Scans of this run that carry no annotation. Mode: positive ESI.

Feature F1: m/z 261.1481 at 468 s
Ion m/z	intensity
98.9773	100
141.0075	49
159.0384	39
220.0485	30
158.9927	29
99.9808	15
160.0376	13
140.0001	6

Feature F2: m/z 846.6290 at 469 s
Ion m/z	intensity
788.6672	100
846.6337	61
184.0733	16
787.6669	6
788.5901	6
787.5570	3
185.0755	2
684.6461	1
787.7103	1

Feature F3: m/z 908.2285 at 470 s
Ion m/z	intensity
908.2372	100
371.0998	18
355.0693	14
445.1223	11
429.0941	7
341.0175	4
849.6613	4
281.0493	3
503.1034	3
297.0848	2
521.1086	2
223.0613	1
266.9980	1
850.6209	1
850.6605	1
415.0378	1
447.1117	1
519.1580	1

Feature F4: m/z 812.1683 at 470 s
Ion m/z	intensity
809.6467	100
184.0723	83
787.6630	80
788.6703	76
810.6533	65
752.5745	36
812.1578	25
628.5946	17
750.5745	15
627.5909	14
751.5868	13
777.6011	11
653.5909	10
777.5797	9
776.5833	8
626.5877	8
810.6176	7
628.5647	5

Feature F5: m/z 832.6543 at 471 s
Ion m/z	intensity
832.6599	100
774.6349	44
184.0718	6
773.5128	5
670.6275	3
691.6031	3
649.5062	3
612.6116	2
803.1222	2
630.6344	1
773.6144	1
630.6167	1
776.5616	1
649.5404	1
652.6210	1
773.4679	1
517.8496	1
803.0924	1

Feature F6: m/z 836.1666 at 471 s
Ion m/z	intensity
776.5910	100
652.5988	76
777.5984	21
836.1650	10
653.6003	8

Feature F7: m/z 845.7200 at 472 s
Ion m/z	intensity
787.6665	100
845.7134	26
184.0725	12
787.5882	3
786.5703	1

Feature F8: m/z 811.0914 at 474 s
Ion m/z	intensity
792.6654	100
751.5760	84
627.5851	52
630.6182	40
264.2678	25
184.0727	12
612.6046	12
793.6677	9
750.5747	7
626.5869	6
648.6269	6
752.5777	5
282.2795	3
631.6091	2
628.5854	2
252.2696	2
614.6166	2

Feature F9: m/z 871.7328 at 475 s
Ion m/z	intensity
813.6836	100
871.7339	21
184.0727	13
812.5688	3
811.6523	2

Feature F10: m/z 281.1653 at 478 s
Ion m/z	intensity
151.0284	100
150.0266	85
149.0224	69
281.1664	21
207.0900	19
206.0889	7
205.0860	4
123.0355	4
121.0281	4
122.0300	2
84.0879	1
122.0375	1
65.0399	1

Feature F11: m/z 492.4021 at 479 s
Ion m/z	intensity
102.1274	100
391.2926	18
101.1090	5
410.4478	5
60.0830	4
149.0202	4
211.1398	3
101.1133	2

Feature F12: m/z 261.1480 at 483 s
Ion m/z	intensity
99.9779	100
200.0604	99
140.0057	66
160.0320	59
98.9794	46
140.9710	44
158.9883	35
98.9709	28
141.0011	22
141.0363	22
98.9875	19
201.0588	13

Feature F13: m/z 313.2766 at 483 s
Ion m/z	intensity
149.0223	100
91.0551	74
313.2729	49
205.0873	31
239.0616	9
299.2465	4
109.0994	3
65.0384	3
170.0773	2
142.1221	2
239.0828	2
105.0244	2
57.0375	2

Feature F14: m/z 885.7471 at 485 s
Ion m/z	intensity
827.6888	100
885.7451	18
184.0719	10
825.6625	7
825.0511	2
825.7090	2
809.6951	1
766.5770	1
826.6546	1
836.6813	1

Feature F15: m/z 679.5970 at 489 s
Ion m/z	intensity
679.6035	100
59.0625	17
603.6004	2
662.4452	2
281.2701	2
677.4871	1
247.2011	1

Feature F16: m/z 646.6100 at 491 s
Ion m/z	intensity
628.5934	100
646.6070	49
264.2657	21
262.2529	13
610.5798	5
282.2752	4
598.5997	4
610.6039	3
252.2710	2
280.2714	2
250.2489	1

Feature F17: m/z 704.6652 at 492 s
Ion m/z	intensity
704.6626	100
184.0736	12
59.0618	8
686.5892	4
185.0760	4
229.1348	2
702.4484	2
646.6107	2
628.6229	1

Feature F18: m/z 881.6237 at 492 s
Ion m/z	intensity
881.6218	100
823.6628	42
764.5954	12
640.6005	4
822.6156	2
822.6654	1
603.5577	1
698.6381	1
184.0781	1
831.6129	1
822.5556	1

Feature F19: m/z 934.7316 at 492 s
Ion m/z	intensity
876.6801	100
934.7330	32
823.6616	6
184.0722	5
849.6724	3
764.5829	2
874.6703	2
824.6623	1
852.6802	1
849.7083	1
825.6667	1

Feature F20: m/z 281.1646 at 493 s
Ion m/z	intensity
151.0283	100
150.0262	91
149.0228	60
281.1632	20
207.0921	18
206.0885	8
205.0874	5
123.0342	4
122.0326	4
121.0268	3
94.0351	1
93.0320	1

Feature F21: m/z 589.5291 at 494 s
Ion m/z	intensity
589.5219	100
59.0625	18
571.5599	3
221.1034	1
370.3430	1
529.2079	1
370.3625	1
109.1009	1

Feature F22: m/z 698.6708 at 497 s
Ion m/z	intensity
698.6646	100
282.2804	13
369.3522	12
88.1122	9
425.3248	5
59.0636	5
311.2973	4
681.4466	4
681.4692	4
640.6382	3
591.3665	3
453.3514	3
638.3055	3
559.3926	3
680.6362	2
663.5999	2
681.5056	2
640.5382	2

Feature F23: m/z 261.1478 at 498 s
Ion m/z	intensity
98.9761	100
160.0358	58
99.9790	39
158.9938	8

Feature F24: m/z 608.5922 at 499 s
Ion m/z	intensity
590.5817	100
608.5964	32
236.2359	30
572.5725	8
250.2505	7
254.2462	5
224.2357	3
560.5701	2
313.1423	2
591.3738	1
268.2623	1
591.5627	1

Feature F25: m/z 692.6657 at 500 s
Ion m/z	intensity
692.6614	100
414.2683	96
413.2646	62
301.1395	28
302.1429	17
59.0624	6
616.5978	3
657.5563	2
690.4132	2
634.5953	1

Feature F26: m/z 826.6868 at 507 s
Ion m/z	intensity
815.6985	100
184.0719	46
778.6053	20
767.5966	11
654.6145	9
577.5278	5
642.6371	5
493.3781	4
778.6434	3
643.6048	3
467.3689	3
816.6857	3
791.6716	2
768.5860	2

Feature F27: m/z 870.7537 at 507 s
Ion m/z	intensity
812.6051	100
812.6570	66
837.6895	42
184.0711	31
794.6899	30
632.6455	20
810.6093	17
838.6742	17
811.5762	15
815.6808	12
811.5529	11
812.7244	10
778.6052	10
614.5983	9
794.6646	7
264.2642	6
671.6287	6
59.0628	6

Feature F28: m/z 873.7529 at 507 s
Ion m/z	intensity
815.6966	100
873.7430	30
184.0716	14
814.5807	4

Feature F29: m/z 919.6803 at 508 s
Ion m/z	intensity
919.6834	100
837.6777	72
778.6030	12
654.6101	5
756.5640	1
834.9913	1

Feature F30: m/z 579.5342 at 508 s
Ion m/z	intensity
301.1392	100
579.5314	33

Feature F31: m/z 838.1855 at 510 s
Ion m/z	intensity
778.6049	100
654.6119	63
779.6080	25
838.1794	13
655.6185	11
835.0107	2

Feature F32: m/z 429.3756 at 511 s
Ion m/z	intensity
429.3706	100
165.0903	19
137.1286	5
163.1181	5
205.1147	4
88.1161	3
373.2967	2
88.1112	2
286.2755	2
59.0633	2
219.1416	2
289.2143	1
109.1068	1
96.0910	1
219.1227	1

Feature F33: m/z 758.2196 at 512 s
Ion m/z	intensity
758.2192	100
281.0502	15
503.1049	14
429.0875	9
341.0164	7
415.0338	5
355.0674	5
221.0836	3
184.0728	2
147.0655	1
326.9615	1
207.0300	1
266.9991	1
295.1020	1
741.2018	1

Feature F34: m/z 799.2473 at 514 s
Ion m/z	intensity
799.2473	100
391.2876	5
184.0739	5
59.0622	5
392.2821	3
782.5400	2
391.3047	1
781.5690	1
149.0245	1

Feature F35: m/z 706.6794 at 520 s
Ion m/z	intensity
706.6758	100
385.3442	9
689.5645	7
59.0634	6
671.5475	4
671.5812	3
409.3217	2
688.6873	2
647.5287	2
333.2802	2
630.6376	2
547.4783	2
184.0705	2
688.6558	2
465.3956	2
689.6050	2
689.7063	2
671.4072	2

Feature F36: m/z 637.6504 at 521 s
Ion m/z	intensity
619.6194	100
264.2681	19
265.2709	16
601.6076	9
282.2783	3
283.2824	3
252.2683	2
589.6018	2
253.2701	1

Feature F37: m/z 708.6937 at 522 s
Ion m/z	intensity
708.6968	100
663.4580	14
59.0626	9
607.3953	5
88.1128	4
430.2360	4
495.2709	4
551.3304	4
663.4304	4
691.6631	3
650.6290	3
607.3802	2
691.4858	2
429.2415	2
593.5269	1
645.6362	1
691.4664	1
691.5994	1

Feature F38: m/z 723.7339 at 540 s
Ion m/z	intensity
663.4542	100
607.3904	25
706.4934	23
551.3248	19
632.6280	13
706.5202	11
59.0641	7
74.0981	7
705.7063	7
650.6327	6
88.1134	5
664.4748	5
650.6742	5
632.6060	4
264.2690	4
495.2418	3
495.2593	3
370.3674	3

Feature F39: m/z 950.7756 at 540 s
Ion m/z	intensity
672.6290	100
865.7421	7
865.7059	7
892.6956	7
301.1366	6
933.7694	5
906.5799	5
868.7032	5
890.6435	4
810.5959	4
890.5895	3
810.6679	3
372.2276	2
865.6716	2
947.6920	2
920.7393	2
889.8378	2
879.5862	2

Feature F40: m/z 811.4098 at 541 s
Ion m/z	intensity
811.4036	100
709.3788	30
184.0720	8
185.0743	1
693.3539	1

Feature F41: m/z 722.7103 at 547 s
Ion m/z	intensity
722.7107	100
59.0630	6
646.6476	3
705.4849	2
704.6931	2
451.3835	1
423.3477	1
581.5403	1
425.3549	1
705.5228	1
479.4087	1
493.4220	1
465.3838	1

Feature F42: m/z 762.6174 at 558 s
Ion m/z	intensity
680.6201	100
465.3925	24
491.4057	14
601.5191	12
463.3768	12
573.4864	10
702.6005	7
184.0727	6
745.6351	5
519.4395	4
545.4595	3
547.4688	2
575.5027	2
343.2577	1
517.4254	1

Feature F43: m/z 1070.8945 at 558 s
Ion m/z	intensity
1070.8927	100
680.6188	90
413.2638	74
663.4587	4
414.2689	1

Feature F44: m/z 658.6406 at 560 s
Ion m/z	intensity
640.6261	100
658.6399	65
360.3516	12
369.3505	7
641.5853	1

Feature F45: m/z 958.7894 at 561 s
Ion m/z	intensity
680.6151	100
301.1398	24
88.1127	5
663.4519	4
647.5101	3
649.5143	2
680.4701	2
857.7211	2
941.7321	1

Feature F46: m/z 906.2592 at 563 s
Ion m/z	intensity
906.2563	100
429.0872	14
355.0698	9
341.0179	3
281.0506	3
221.0839	2
503.1060	1
207.0331	1
295.1009	1
415.0395	1
184.0712	1
577.1187	1
489.0580	1
266.9981	1
889.2442	1

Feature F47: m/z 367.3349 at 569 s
Ion m/z	intensity
88.1133	100
89.1164	35
322.3105	3
280.0983	1

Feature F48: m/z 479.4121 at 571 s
Ion m/z	intensity
88.1120	100
89.1150	23

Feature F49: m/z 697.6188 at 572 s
Ion m/z	intensity
697.6282	100
59.0635	9
582.5638	4
581.5306	3
370.3593	3
630.6086	2
413.2614	2
680.6616	1
369.3407	1
644.6648	1

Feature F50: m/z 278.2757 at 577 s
Ion m/z	intensity
149.0223	100
158.0106	60
205.0857	24
98.9766	22
261.2452	8
218.0679	6
121.0260	5
159.0264	5
218.0321	3
85.0994	3
261.0938	2
149.0434	2
159.0016	2
261.2181	2
260.1584	2
243.0912	2
218.0206	2
201.0470	2

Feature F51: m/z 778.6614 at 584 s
Ion m/z	intensity
743.6179	100
507.4376	85
481.4219	58
479.4078	44
535.4728	44
519.4391	43
521.4547	35
561.4868	28
505.4248	27
533.4532	26
493.4240	25
473.3292	24
575.5018	24
761.6373	23
547.4692	22
563.5035	17
589.5162	16
522.5228	14

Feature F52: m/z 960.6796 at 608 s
Ion m/z	intensity
960.6838	100
902.7290	43
875.7039	20
943.7843	5
925.7764	4
901.6769	3
942.8800	2
943.7458	1
916.6639	1
369.3519	1
900.7592	1
943.8199	1
942.8253	1
627.5246	1
809.7440	1
878.6957	1
613.5085	1
661.5109	1

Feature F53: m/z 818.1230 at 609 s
Ion m/z	intensity
800.7997	100
800.8184	43
800.7612	39
520.5293	35
577.5209	30
184.0706	29
545.4629	22
264.2669	10
799.6466	9
575.4995	7

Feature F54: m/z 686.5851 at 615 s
Ion m/z	intensity
391.2800	100
369.3535	39
279.1596	30
149.0233	29
367.3324	23
686.5905	20
167.0346	7
408.3111	6
669.5348	5
205.0845	5
431.0948	4
259.2437	3
429.0866	3
161.1402	2
279.1914	2
261.1397	2
255.2081	2
343.0118	2

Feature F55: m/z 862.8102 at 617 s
Ion m/z	intensity
563.4971	100
565.5107	95
564.5067	93
603.5253	82
562.4910	74
602.5238	52
589.5108	50
577.5095	47
576.5046	42
845.7491	37
588.5064	36
561.4837	24
591.5273	21
575.4993	21
601.5166	18
590.5199	16
587.5057	10
574.4944	6

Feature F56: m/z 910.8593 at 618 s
Ion m/z	intensity
589.5199	100
893.7589	82
577.5187	81
892.8487	59
611.5023	57
637.5199	46
591.5328	35
623.5020	26
613.5157	25
625.5187	19
563.5013	15
339.2899	10
612.6079	10
601.5186	10
287.2367	9
651.5369	7
313.2712	7
299.2375	7

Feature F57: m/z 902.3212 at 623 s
Ion m/z	intensity
602.5198	100
603.5269	49
604.5363	49
601.5167	43
605.5353	15
884.7736	14
902.3275	11
885.7740	9
579.5252	7
580.5310	6
597.8610	5
578.5197	4
627.5294	3
613.8900	3
577.5144	2
628.5194	2
265.2530	2
614.8897	2

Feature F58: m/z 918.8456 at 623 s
Ion m/z	intensity
613.8892	100
918.8419	60
614.8935	47
88.1127	18
612.8831	8
615.8932	3
603.5318	2
605.5499	2

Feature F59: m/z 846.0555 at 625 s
Ion m/z	intensity
828.7345	100
828.8280	56
603.5427	47
758.5529	43
549.4711	41
601.5332	38
600.5125	38
588.5948	37
575.4922	37
573.5065	18
193.0126	16
551.5157	14
266.2695	13
547.4866	9
186.0657	5

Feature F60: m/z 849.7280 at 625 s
Ion m/z	intensity
576.5049	100
575.5016	60
552.5054	59
550.4902	51
578.5208	36
551.5024	35
549.4860	31
604.5359	18
577.5169	18
603.5344	6
832.7433	6
548.4741	4
847.0560	3
313.2725	2
263.2360	2
547.4700	2
239.2368	2
814.7354	2

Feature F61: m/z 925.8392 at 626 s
Ion m/z	intensity
604.5372	100
603.5333	62
908.7760	59
626.5211	47
624.5062	25
625.5171	25
628.5367	22
578.5222	21
652.5356	17
577.5178	15
606.5501	13
623.5018	12
287.2365	12
627.5323	11
339.2885	9
269.2259	8
203.1791	8
605.5502	7

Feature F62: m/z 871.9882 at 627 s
Ion m/z	intensity
599.5033	100
575.4948	89
784.5951	78
598.4902	78
576.5019	73
601.5042	49
573.4907	48
854.7355	48
854.8510	46
784.5632	40
574.4862	35
236.2354	35
600.5035	32
574.5907	29
572.5743	28
597.4912	25
853.7525	25
551.4836	24

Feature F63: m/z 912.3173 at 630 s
Ion m/z	intensity
912.3128	100
608.8574	17
609.8619	17
607.8516	15
610.8750	12
611.8773	9
591.5316	9
894.8538	8
612.8813	5
905.7585	4
613.5195	3
894.8851	3
606.8492	2
613.8933	2
614.6307	2
909.3942	2
264.2708	1
625.5005	1

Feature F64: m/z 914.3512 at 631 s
Ion m/z	intensity
610.8698	100
609.8643	96
611.8765	77
612.8816	39
613.8928	15
895.8619	12
608.8549	10
592.5358	8
601.5208	6
896.8792	5
615.5215	4
615.6257	4
591.5262	4
589.5151	3
617.5367	3
897.8041	3
911.4221	2
614.8840	2

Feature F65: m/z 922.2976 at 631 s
Ion m/z	intensity
922.3013	100
615.9026	1
616.9109	1
633.8591	1
612.8785	1
919.3282	1

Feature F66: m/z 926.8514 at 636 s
Ion m/z	intensity
605.5479	100
627.5325	50
625.5175	43
909.7893	36
603.5338	26
287.2364	15
339.2883	10
269.2254	9
653.5490	9
341.3047	9
203.1784	8
577.5151	7
629.5464	5
579.5303	5
923.8609	3
891.7734	3
908.8815	3
289.2529	2

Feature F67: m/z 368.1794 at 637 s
Ion m/z	intensity
88.1131	100
89.1165	53
323.3111	12
322.3080	6
102.0953	5
90.1227	5
202.0509	3
123.1176	2
280.0935	1

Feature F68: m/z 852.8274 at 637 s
Ion m/z	intensity
579.5233	100
578.5212	88
553.5084	56
552.5055	55
577.5168	25
551.4983	24
607.5580	5
550.4865	5
581.5370	4
835.7626	4
580.5380	3
606.5499	3
523.4720	2
549.4891	2
850.0804	1
239.2356	1

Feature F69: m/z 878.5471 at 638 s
Ion m/z	intensity
578.5204	100
604.5367	71
579.5235	69
605.5400	56
577.5165	52
603.5342	27
576.5056	8
861.7805	7
580.5353	7
581.5388	5
575.5015	3
875.9979	3
265.2518	3
606.5516	2
266.2550	2
607.5564	2
860.7750	2

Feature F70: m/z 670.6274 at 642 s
Ion m/z	intensity
371.3590	100
670.6320	90
372.3612	64
370.3514	56
373.3658	27
369.3540	19
260.2531	4
261.2496	3
653.5942	3
248.2479	3
245.2132	3
259.2312	3
161.1303	3
135.1149	3
164.1614	2
235.2371	2
262.2613	2
162.1346	2

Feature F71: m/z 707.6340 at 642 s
Ion m/z	intensity
59.0635	100
672.5621	15
690.6998	11
184.0724	4

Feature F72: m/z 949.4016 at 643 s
Ion m/z	intensity
949.3979	100
644.9396	26
645.9481	14
612.8833	13
613.8848	7
643.9321	2
629.5547	2
631.5718	1
301.1392	1
605.5540	1
603.5476	1
611.8697	1
946.3383	1
605.5764	1
614.8792	1
646.9309	1
643.9652	1
627.5230	1

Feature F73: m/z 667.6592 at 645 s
Ion m/z	intensity
370.3537	100
369.3502	77
161.1319	3
147.1164	3
243.2097	2
135.1166	2
175.1477	2
233.2254	2
244.2130	2
287.2720	1
259.2410	1
257.2256	1
650.5939	1
215.1780	1
288.2741	1
162.1350	1
189.1628	1
149.1317	1

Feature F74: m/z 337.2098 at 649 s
Ion m/z	intensity
59.0626	100
337.2077	28
88.1128	2
149.1349	2

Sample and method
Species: Homo sapiens
Study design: Serum from people with fatty liver disease (NAFLD/NASH) was collected at baseline and after 1 and 12 months of subcutaneous leptin treatment. The study asks how the serum metabolome changes during leptin administration.
Treatment: subcutaneous leptin
Time: 12 months
Clinical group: fatty liver disease (NAFLD)
Method: positive mode QTOF
Material: serum
Dataset: Metabolomics Workbench ST000677 - GNPS - Nonalcoholic steatohepatitis (NASH) changes with S.Q. Leptin administrations
Keywords: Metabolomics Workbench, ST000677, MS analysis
